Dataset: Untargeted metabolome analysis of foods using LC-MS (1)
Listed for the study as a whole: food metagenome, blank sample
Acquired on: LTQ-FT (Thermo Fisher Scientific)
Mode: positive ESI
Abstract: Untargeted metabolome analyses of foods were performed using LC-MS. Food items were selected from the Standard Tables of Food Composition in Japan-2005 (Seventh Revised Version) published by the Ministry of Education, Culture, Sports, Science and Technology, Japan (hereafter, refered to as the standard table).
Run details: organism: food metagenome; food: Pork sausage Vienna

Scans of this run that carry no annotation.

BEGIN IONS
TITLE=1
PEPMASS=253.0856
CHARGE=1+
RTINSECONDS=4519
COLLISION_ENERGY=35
96.9215 5
126.8864 3
129.0645 11
151.0340 100
151.9899 8
169.0157 8
177.9442 7
179.1710 6
192.9834 3
196.9797 9
207.0879 4
211.1448 6
217.1764 13
225.2024 16
235.1401 31
237.9686 14
END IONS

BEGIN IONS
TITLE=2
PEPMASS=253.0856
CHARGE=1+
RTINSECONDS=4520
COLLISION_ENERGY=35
129.0175 9
151.0925 100
151.9109 35
167.0369 9
177.1368 8
178.9952 10
194.0424 5
198.0827 6
206.1837 8
208.1625 9
210.2128 4
211.1106 10
212.2350 5
218.0638 19
221.0967 7
225.2134 27
226.1782 10
227.1328 11
235.1231 38
236.1042 59
238.0735 47
239.1195 22
245.1345 5
END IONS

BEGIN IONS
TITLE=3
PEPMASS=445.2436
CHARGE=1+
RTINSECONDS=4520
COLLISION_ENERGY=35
332.2025 46
333.2765 100
428.2284 11
END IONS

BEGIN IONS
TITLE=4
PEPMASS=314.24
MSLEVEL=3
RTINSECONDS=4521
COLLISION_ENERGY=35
111.9033 26
128.0744 46
187.1071 100
192.0519 59
201.1377 18
213.3327 12
229.1484 72
231.1085 16
END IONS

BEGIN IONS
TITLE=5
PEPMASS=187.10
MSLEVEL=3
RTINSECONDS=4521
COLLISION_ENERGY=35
129.1998 16
157.0333 100
159.0937 15
END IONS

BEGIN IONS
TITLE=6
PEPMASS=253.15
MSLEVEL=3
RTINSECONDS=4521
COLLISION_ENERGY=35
253.2151 100
END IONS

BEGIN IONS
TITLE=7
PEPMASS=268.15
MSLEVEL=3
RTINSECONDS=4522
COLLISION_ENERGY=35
212.0643 100
252.0769 7
END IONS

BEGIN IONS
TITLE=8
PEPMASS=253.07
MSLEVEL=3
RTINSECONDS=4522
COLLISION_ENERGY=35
151.0340 100
155.0210 21
157.2018 18
165.5888 30
166.9800 18
182.7905 8
195.7099 15
211.0564 14
235.1488 16
END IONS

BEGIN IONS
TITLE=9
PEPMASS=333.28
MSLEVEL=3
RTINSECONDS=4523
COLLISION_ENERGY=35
187.0706 5
187.9615 3
202.2618 3
205.9334 6
230.3432 6
232.2630 3
315.1672 100
END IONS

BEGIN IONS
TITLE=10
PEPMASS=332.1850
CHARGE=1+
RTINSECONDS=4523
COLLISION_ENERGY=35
111.9169 8
187.0793 9
192.1229 4
229.1119 7
314.2232 100
END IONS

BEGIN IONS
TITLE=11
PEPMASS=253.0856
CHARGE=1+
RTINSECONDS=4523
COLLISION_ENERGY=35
83.0427 3
128.9354 8
151.0236 100
152.1474 6
169.1202 5
179.0552 7
182.2356 6
183.1738 8
191.2000 4
197.0486 6
211.0513 8
217.1709 13
219.0121 3
225.1234 36
235.1675 33
238.2154 32
251.2459 4
END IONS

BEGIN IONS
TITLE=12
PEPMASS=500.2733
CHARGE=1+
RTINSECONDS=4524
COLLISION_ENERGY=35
359.3396 45
439.2313 4
482.3182 100
END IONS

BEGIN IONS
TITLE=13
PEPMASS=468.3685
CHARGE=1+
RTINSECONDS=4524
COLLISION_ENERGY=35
135.1778 19
144.9491 36
146.8233 22
149.1249 26
151.1138 25
175.0800 20
211.1801 14
229.1566 31
243.2139 11
257.7683 18
281.9128 15
286.1847 18
307.3188 27
313.3769 12
355.1024 39
376.7010 25
384.1526 40
390.8649 26
396.4742 35
409.3560 17
420.7834 11
423.3389 17
425.3023 12
427.3286 33
433.0506 20
450.4289 100
451.2505 31
458.7843 12
END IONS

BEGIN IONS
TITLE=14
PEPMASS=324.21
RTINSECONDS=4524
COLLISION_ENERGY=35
212.1400 3
268.2200 100
END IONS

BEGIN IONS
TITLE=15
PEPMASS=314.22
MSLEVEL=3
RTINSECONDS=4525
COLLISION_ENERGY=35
111.9988 27
128.0724 75
131.2152 5
187.0071 100
192.1220 69
201.0730 8
213.1189 9
229.0296 75
231.1463 26
272.4139 4
296.0256 8
END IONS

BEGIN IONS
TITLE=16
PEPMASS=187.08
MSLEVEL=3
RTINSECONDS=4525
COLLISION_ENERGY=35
129.0762 4
131.0187 3
157.0340 100
172.1324 5
END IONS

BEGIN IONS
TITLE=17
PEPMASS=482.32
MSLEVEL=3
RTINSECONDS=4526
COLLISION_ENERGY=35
150.9857 5
183.2345 5
187.0294 5
197.2876 4
199.2794 11
241.1852 3
243.2956 16
246.2906 3
257.2829 13
267.2717 61
285.3812 35
328.3091 16
359.4094 20
412.6192 9
439.1990 100
464.2353 7
465.3559 4
END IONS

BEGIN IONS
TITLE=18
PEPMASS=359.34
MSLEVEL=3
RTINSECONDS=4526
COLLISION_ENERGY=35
127.6895 17
128.9588 49
131.1300 29
143.1323 24
155.1217 16
156.9804 27
159.0090 75
163.3524 10
169.0867 16
171.0789 50
173.1329 71
174.8273 17
183.0682 41
185.1709 28
197.1468 59
199.3582 32
201.1631 100
203.1508 15
205.2636 36
208.7258 21
209.4076 15
217.1378 11
225.0500 13
229.3042 12
231.2236 26
267.3412 99
285.2494 53
305.4507 45
END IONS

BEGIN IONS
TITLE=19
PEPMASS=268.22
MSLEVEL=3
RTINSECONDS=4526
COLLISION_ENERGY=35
212.1120 100
252.1849 8
END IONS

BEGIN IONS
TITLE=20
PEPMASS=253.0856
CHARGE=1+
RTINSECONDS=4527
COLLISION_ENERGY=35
129.0467 8
151.0506 100
154.8244 5
175.0341 3
176.9609 3
179.1265 7
193.1048 4
197.1188 7
207.0378 3
211.0975 3
217.1289 12
225.2063 23
235.1935 42
238.1548 27
END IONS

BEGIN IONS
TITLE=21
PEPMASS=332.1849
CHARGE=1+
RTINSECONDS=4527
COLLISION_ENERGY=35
111.8849 5
127.9218 4
186.9661 7
192.1579 7
229.1570 6
314.3087 100
END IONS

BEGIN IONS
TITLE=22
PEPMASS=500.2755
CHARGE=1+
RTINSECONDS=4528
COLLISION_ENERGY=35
267.1936 6
359.2441 42
439.3911 3
482.2200 100
END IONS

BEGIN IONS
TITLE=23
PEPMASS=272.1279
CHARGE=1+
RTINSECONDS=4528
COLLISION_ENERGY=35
134.9879 4
201.0247 100
203.0975 3
END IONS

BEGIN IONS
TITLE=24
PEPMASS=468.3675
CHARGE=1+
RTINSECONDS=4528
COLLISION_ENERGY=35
145.0867 13
147.1571 7
163.1192 8
165.0877 10
168.8249 11
175.1125 14
178.8860 10
193.2311 8
247.1774 59
270.7143 21
275.2131 14
287.2560 11
289.3568 20
301.1744 13
307.2459 7
310.3003 8
355.0463 21
370.2732 10
409.2612 9
410.0804 22
412.3736 10
422.1665 20
432.3025 18
436.9639 12
450.1810 100
451.2119 42
452.8450 7
454.2430 7
END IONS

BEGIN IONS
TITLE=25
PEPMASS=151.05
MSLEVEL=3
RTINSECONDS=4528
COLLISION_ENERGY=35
142.7749 100
END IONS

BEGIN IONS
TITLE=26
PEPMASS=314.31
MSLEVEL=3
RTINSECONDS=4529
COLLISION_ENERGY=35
112.1561 19
128.0205 100
164.2765 3
187.1515 100
191.2295 4
191.9761 76
201.0694 68
213.0434 7
229.0046 53
231.0867 20
262.3307 9
296.1049 3
END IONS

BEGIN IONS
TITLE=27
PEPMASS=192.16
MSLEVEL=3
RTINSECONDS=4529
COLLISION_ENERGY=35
66.9528 25
111.9814 100
END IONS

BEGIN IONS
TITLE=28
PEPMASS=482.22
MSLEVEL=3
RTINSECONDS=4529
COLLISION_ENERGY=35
141.0358 3
144.9373 3
159.0498 5
171.0314 4
175.1946 10
185.0454 8
191.1275 3
197.0421 7
201.3197 5
211.3096 8
217.3709 4
229.2050 8
243.2606 3
257.2514 6
267.2652 45
271.2312 4
285.2058 76
328.3185 28
331.3491 4
357.2265 7
359.1964 12
365.7459 6
388.0448 4
436.3739 5
439.3063 100
453.6241 5
464.3660 14
END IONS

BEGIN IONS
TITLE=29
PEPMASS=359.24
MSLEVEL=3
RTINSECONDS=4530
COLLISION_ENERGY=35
108.9803 15
116.6525 12
128.1020 10
129.1894 10
145.1480 16
146.9328 13
157.1003 15
159.0051 18
183.4077 9
185.2418 48
196.7399 31
199.3680 21
201.3549 8
210.9072 16
225.0262 100
239.1506 9
243.3469 7
257.0514 25
267.2518 92
285.4001 12
340.9700 20
END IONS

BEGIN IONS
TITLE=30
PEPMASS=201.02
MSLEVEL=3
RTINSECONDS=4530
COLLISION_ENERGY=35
115.0092 12
142.9740 60
145.1567 4
159.0386 9
171.0416 100
173.0538 44
END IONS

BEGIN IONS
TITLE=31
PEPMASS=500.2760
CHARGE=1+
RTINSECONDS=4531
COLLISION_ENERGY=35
267.2113 3
285.3369 6
359.3265 37
439.3204 5
482.2172 100
END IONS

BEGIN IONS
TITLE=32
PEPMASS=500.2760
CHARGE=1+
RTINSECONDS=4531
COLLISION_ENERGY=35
268.2997 4
359.2722 15
360.2611 40
440.2760 4
482.4003 40
483.2927 100
END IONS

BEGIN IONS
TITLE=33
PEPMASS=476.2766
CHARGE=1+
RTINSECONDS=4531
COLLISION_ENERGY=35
335.3807 41
415.2144 8
458.2435 100
END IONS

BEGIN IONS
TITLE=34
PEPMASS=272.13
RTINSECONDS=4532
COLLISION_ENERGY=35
135.0581 4
200.9998 100
203.1123 4
END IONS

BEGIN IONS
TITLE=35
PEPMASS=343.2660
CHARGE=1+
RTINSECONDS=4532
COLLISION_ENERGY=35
307.2643 4
325.2489 100
END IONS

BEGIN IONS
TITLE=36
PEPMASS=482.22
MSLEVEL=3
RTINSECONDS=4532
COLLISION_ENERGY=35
148.9372 4
161.1059 3
169.3195 3
171.2426 6
172.1372 5
176.7195 4
180.0452 4
181.2313 4
203.0055 6
211.0185 10
215.0716 5
217.2243 7
219.7294 6
257.3337 12
267.2663 29
285.2831 100
288.6883 4
317.0463 10
328.3252 21
341.1703 4
345.2225 5
355.2859 4
357.5605 7
359.4443 6
439.3596 78
464.8941 3
END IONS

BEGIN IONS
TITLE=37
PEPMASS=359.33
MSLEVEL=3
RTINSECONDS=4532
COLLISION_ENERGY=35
104.9656 30
116.9713 29
121.0456 49
131.0101 54
145.0917 17
147.0034 13
154.7782 28
156.9180 13
159.2153 32
171.1556 87
172.9565 30
175.0562 14
183.1410 28
185.0293 57
187.0872 13
197.1829 22
198.0529 15
201.1723 100
211.0422 56
214.9649 13
223.2314 15
225.1071 23
239.4342 14
243.3647 15
265.1266 39
267.3269 54
276.9898 17
285.4045 83
END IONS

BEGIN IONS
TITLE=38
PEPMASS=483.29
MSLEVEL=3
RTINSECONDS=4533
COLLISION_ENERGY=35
152.0164 5
174.1778 27
176.3673 8
184.1376 6
186.9788 10
188.9019 10
190.1959 36
193.0609 7
198.3311 16
211.6524 11
218.1721 14
229.1761 15
258.5080 4
261.8066 6
268.1197 16
285.0865 8
286.3209 55
317.1100 9
329.2798 22
357.3220 19
358.2542 8
440.3767 100
441.3368 7
465.1451 4
END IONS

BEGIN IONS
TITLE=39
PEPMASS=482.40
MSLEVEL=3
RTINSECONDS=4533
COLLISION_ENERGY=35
155.2321 4
156.9543 9
163.0313 19
169.1637 29
188.9390 10
217.3007 9
218.4734 14
229.0911 35
244.2040 27
266.9684 23
285.2685 44
328.7500 3
347.2606 33
359.0057 48
373.3734 17
398.4143 11
402.6159 17
439.2088 100
END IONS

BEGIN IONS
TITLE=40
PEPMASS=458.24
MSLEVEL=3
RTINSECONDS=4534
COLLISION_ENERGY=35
135.1572 5
154.2489 3
163.1649 4
201.1067 5
205.1773 3
243.2648 30
261.2538 50
291.1968 3
304.2675 11
335.4778 5
359.0997 5
376.0728 3
415.2270 100
429.5918 9
439.5331 6
440.4652 10
END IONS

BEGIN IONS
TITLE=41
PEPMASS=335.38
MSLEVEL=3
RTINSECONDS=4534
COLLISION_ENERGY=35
101.0594 11
107.1896 14
109.0199 39
115.0202 12
116.9446 17
119.0708 11
122.9933 54
132.9617 38
135.0171 51
141.1378 32
145.1996 47
147.2715 15
149.1403 23
155.2167 13
159.0451 41
160.9692 100
162.9532 21
173.0319 37
175.2957 23
185.0214 27
215.3544 26
243.2183 46
257.2230 12
261.2237 85
265.0903 18
275.0855 38
283.5137 14
317.3425 84
END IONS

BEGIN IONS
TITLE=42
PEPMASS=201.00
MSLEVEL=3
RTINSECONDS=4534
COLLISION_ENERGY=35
115.0440 13
124.8723 22
142.9413 48
170.9953 100
173.0905 22
END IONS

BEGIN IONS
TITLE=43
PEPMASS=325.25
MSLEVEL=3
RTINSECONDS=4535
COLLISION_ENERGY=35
94.9440 4
110.9821 6
122.8983 13
124.0376 3
131.0856 3
141.1284 5
143.1443 6
157.1625 5
167.0609 3
168.8093 5
171.0016 4
173.4955 6
183.0609 7
185.1477 7
191.2378 8
197.1595 5
224.9133 5
229.2587 3
237.1979 4
243.1895 3
247.2290 36
249.3657 4
251.2348 4
279.2770 5
293.2541 4
297.0617 6
307.3088 100
END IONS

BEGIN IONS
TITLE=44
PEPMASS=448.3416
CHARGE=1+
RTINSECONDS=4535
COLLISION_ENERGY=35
132.9734 33
146.9714 37
149.0731 48
157.0678 58
159.1225 23
161.0072 27
171.1204 74
172.0566 25
175.0755 44
177.1267 36
185.0834 63
187.1328 33
191.2127 29
199.1199 39
201.1700 23
203.2136 45
213.2227 25
217.2418 23
243.1970 39
267.2707 25
269.1269 100
287.2873 52
305.3718 99
333.2488 34
389.2661 56
425.0909 29
430.3068 30
433.1918 22
END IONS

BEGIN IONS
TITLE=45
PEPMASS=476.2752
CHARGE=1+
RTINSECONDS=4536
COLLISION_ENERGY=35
335.3098 47
415.2557 12
458.2204 100
END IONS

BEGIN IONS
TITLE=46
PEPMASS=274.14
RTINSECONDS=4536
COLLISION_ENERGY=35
134.9790 9
175.0621 3
201.0253 100
END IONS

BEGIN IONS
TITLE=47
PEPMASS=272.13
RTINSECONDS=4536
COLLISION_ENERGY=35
135.0712 4
201.0499 100
203.1044 3
END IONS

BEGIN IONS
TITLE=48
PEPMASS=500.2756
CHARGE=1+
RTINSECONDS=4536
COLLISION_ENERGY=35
268.1602 7
286.2977 5
359.2799 7
360.3620 42
388.2257 6
482.3548 21
483.3494 100
END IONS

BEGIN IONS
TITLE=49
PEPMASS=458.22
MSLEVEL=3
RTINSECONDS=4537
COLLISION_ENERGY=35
148.4554 4
155.1224 4
161.1089 4
205.1954 5
243.1974 27
261.2622 19
275.4826 5
287.2961 6
304.3766 13
307.0712 6
348.0447 7
376.2500 6
406.9666 5
415.2776 100
427.4406 3
429.1852 9
END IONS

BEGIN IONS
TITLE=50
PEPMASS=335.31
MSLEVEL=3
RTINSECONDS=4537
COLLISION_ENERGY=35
109.0376 45
118.9293 100
121.3463 21
122.6786 12
133.1205 50
135.1505 30
147.1303 12
159.0215 25
161.1668 70
163.1115 19
171.2732 13
175.1391 87
177.1278 13
217.1846 21
243.1811 40
245.2982 23
249.0471 61
259.3838 24
261.3886 41
275.1687 28
289.5611 60
299.4218 8
317.5325 12
END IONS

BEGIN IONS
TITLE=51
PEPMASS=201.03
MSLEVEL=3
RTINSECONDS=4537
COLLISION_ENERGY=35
115.0430 16
142.8935 61
159.0382 10
171.0357 100
173.0260 64
END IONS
